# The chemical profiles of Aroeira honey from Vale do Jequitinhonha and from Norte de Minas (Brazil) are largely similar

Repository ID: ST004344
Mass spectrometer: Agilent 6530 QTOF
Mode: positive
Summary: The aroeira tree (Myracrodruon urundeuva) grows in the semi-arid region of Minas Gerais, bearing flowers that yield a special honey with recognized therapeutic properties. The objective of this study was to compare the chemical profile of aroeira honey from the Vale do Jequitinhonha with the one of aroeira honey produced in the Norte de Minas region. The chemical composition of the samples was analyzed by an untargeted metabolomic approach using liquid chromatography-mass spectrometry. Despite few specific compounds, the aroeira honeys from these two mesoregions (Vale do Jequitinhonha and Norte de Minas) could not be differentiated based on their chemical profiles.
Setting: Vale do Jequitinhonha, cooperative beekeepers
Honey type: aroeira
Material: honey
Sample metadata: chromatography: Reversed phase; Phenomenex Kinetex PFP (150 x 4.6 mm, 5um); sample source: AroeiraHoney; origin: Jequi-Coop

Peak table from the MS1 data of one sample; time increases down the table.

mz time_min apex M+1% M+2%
145.076 7.42 1.9e3 - -
329.173 7.42 1.8e3 - -
382.146 7.42 1.4e3 - -
190.086 7.43 2.5e3 - -
116.931 7.43 1.7e3 - -
305.113 7.43 1.5e3 - -
105.034 7.43 1.1e3 - -
135.054 7.43 1.9e3 - -
188.070 7.43 9.5e2 - -
303.149 7.43 9.5e2 - -
279.158 7.44 1.5e3 - -
310.095 7.45 1.6e3 - -
217.105 7.46 2.8e3 - -
149.058 7.46 2.7e3 - -
154.050 7.46 2.6e3 - -
395.180 7.46 1.9e3 - -
441.802 7.46 1.3e3 - -
263.129 7.46 9.5e2 - -
329.170 7.47 1.4e3 - -
393.301 7.47 1.2e3 - -
134.940 7.47 1.1e3 - -
159.065 7.48 1.8e3 - -
211.096 7.48 1.2e3 - -
179.070 7.48 2.9e3 - -
393.298 7.48 1.7e3 - -
122.968 7.48 1.6e3 - -
264.124 7.49 1.6e3 - -
311.075 7.49 1.6e3 - -
151.075 7.49 1.2e3 - -
288.125 7.49 1.0e3 - -
258.171 7.50 2.0e3 - -
297.239 7.50 1.8e3 - -
311.136 7.50 1.1e3 - -
119.050 7.50 1.0e3 - -
341.140 7.51 1.6e3 - -
138.967 7.51 1.1e3 - -
300.180 7.51 9.7e2 - -
322.128 7.52 1.6e3 - -
167.033 7.52 9.6e2 - -
174.148 7.53 1.6e3 - -
170.997 7.53 1.2e3 - -
289.119 7.53 1.2e3 - -
308.113 7.53 1.1e3 - -
303.146 7.53 1.0e3 - -
126.949 7.53 1.0e3 - -
146.060 7.54 3.0e3 - -
189.079 7.54 9.7e2 - -
111.043 7.54 1.2e3 - -
129.102 7.54 1.1e3 - -
207.031 7.54 9.8e2 - -
166.960 7.55 1.4e3 - -
333.200 7.55 1.1e3 - -
216.980 7.55 9.8e2 - -
313.128 7.56 2.9e3 31 -
322.202 7.56 2.6e3 27 -
165.056 7.58 1.9e3 - -
310.096 7.58 1.8e3 - -
236.128 7.58 1.2e3 - -
587.111 7.58 9.5e2 - -
110.976 7.59 2.7e3 - -
297.242 7.59 1.5e3 - -
281.101 7.59 1.2e3 - -
154.975 7.59 1.2e3 - -
327.109 7.59 1.1e3 - -
234.150 7.59 1.1e3 - -
581.091 7.59 9.5e2 - -
152.905 7.59 1.8e3 - -
109.067 7.59 1.5e3 - -
545.128 7.59 1.0e3 - -
135.043 7.59 9.6e2 - -
144.102 7.59 9.5e2 - -
203.082 7.60 1.1e3 - -
190.088 7.61 2.3e3 - -
382.148 7.61 1.4e3 - -
100.958 7.64 2.1e3 - -
227.124 7.64 1.6e3 - -
298.098 7.64 1.6e3 - -
152.981 7.64 9.7e2 - -
502.192 7.66 1.5e3 - -
121.098 7.66 9.9e2 - -
153.138 7.67 3.6e3 - -
291.133 7.67 1.9e3 - -
398.181 7.68 1.1e3 - -
175.919 7.68 9.9e2 - -
381.144 7.69 4.0e3 - -
140.956 7.69 1.8e3 - -
265.024 7.69 1.5e3 - -
193.097 7.69 1.1e3 - -
190.086 7.70 1.4e3 - -
281.134 7.70 1.1e3 - -
389.177 7.70 1.6e3 - -
295.139 7.70 1.0e3 - -
148.075 7.71 1.2e3 - -
402.114 7.71 9.5e2 - -
367.101 7.72 4.3e3 21 -
105.070 7.72 3.9e3 - -
312.144 7.72 2.7e3 - -
120.954 7.72 2.3e3 - -
239.149 7.72 1.7e3 - -
294.134 7.73 4.1e3 - -
100.935 7.73 1.2e3 - -
216.122 7.73 1.0e3 - -
311.137 7.73 1.0e3 - -
175.087 7.73 9.9e2 - -
275.105 7.74 1.9e3 - -
152.904 7.74 1.5e3 - -
264.124 7.74 1.2e3 - -
350.123 7.75 1.2e3 - -
135.081 7.75 1.4e3 - -
365.105 7.75 1.4e3 - -
277.099 7.75 1.2e3 - -
109.063 7.75 9.4e2 - -
266.140 7.76 2.4e3 - -
149.058 7.76 2.0e3 - -
150.112 7.76 1.0e3 - -
262.134 7.77 2.6e3 - -
146.060 7.77 1.9e3 - -
308.170 7.78 3.6e3 26 -
309.099 7.79 2.8e3 - -
165.055 7.79 1.3e3 - -
147.091 7.79 1.2e3 - -
201.125 7.79 9.4e2 - -
201.101 7.80 1.2e3 - -
320.184 7.80 1.1e3 - -
141.002 7.81 1.3e3 - -
367.150 7.81 1.1e3 - -
247.108 7.81 3.8e3 - -
312.146 7.81 2.0e3 - -
193.930 7.82 1.1e3 - -
374.181 7.83 1.4e3 - -
151.112 7.84 1.1e3 - -
275.111 7.85 2.3e3 - -
123.098 7.85 1.2e3 - -
253.108 7.86 1.1e3 - -
175.086 7.86 1.0e3 - -
245.075 7.86 1.0e3 - -
157.076 7.87 4.1e3 - -
113.061 7.88 1.1e3 - -
225.108 7.89 1.4e3 - -
216.980 7.89 1.2e3 - -
152.981 7.90 1.4e3 - -
132.102 7.90 9.6e2 - -
105.034 7.91 9.7e2 - -
231.120 7.91 2.8e3 - -
275.109 7.91 2.2e3 - -
308.174 7.91 1.3e3 - -
122.055 7.91 1.3e3 - -
279.160 7.91 1.1e3 - -
111.043 7.91 1.0e3 - -
174.148 7.92 1.8e3 - -
363.117 7.92 1.1e3 - -
134.942 7.94 1.0e3 - -
341.139 7.95 2.2e3 - -
119.049 7.95 2.0e3 - -
123.045 7.95 1.7e3 - -
479.165 7.95 1.1e3 - -
530.152 7.95 1.1e3 - -
387.162 7.96 1.8e3 - -
207.033 7.96 1.2e3 - -
204.980 7.96 1.1e3 - -
223.061 7.96 1.1e3 - -
240.062 7.97 4.0e3 - -
371.169 7.97 2.1e3 - -
105.045 7.97 1.7e3 - -
391.210 7.97 9.5e2 - -
107.050 7.97 4.0e3 - -
108.057 7.97 3.5e3 - -
234.043 7.97 3.4e3 - -
120.057 7.97 3.3e3 - -
117.058 7.97 2.2e3 - -
149.061 7.97 2.1e3 - -
365.105 7.97 1.9e3 32 -
236.131 7.97 1.8e3 - -
303.139 7.97 1.2e3 - -
499.190 7.97 1.0e3 - -
134.097 7.97 1.0e3 - -
313.120 7.97 1.0e3 - -
152.079 7.97 9.6e2 - -
501.157 7.98 3.3e3 30 -
349.140 7.98 3.2e3 - -
319.130 7.98 3.0e3 - -
218.079 7.98 2.1e3 - -
359.120 7.98 1.3e3 - -
104.059 7.98 1.3e3 - -
323.161 7.99 2.6e3 31 -
360.107 7.99 2.1e3 - -
551.231 7.99 1.3e3 - -
305.151 7.99 1.2e3 - -
116.070 8.00 9.5e2 - -
367.149 8.01 3.2e3 26 -
254.093 8.02 3.6e3 - -
127.038 8.02 1.5e3 - -
330.187 8.02 1.2e3 - -
243.941 8.02 1.1e3 - -
485.127 8.02 1.1e3 - -
217.104 8.02 1.0e3 - -
334.108 8.02 9.8e2 - -
351.080 8.02 1.5e3 - -
314.162 8.02 1.3e3 - -
363.115 8.02 1.1e3 - -
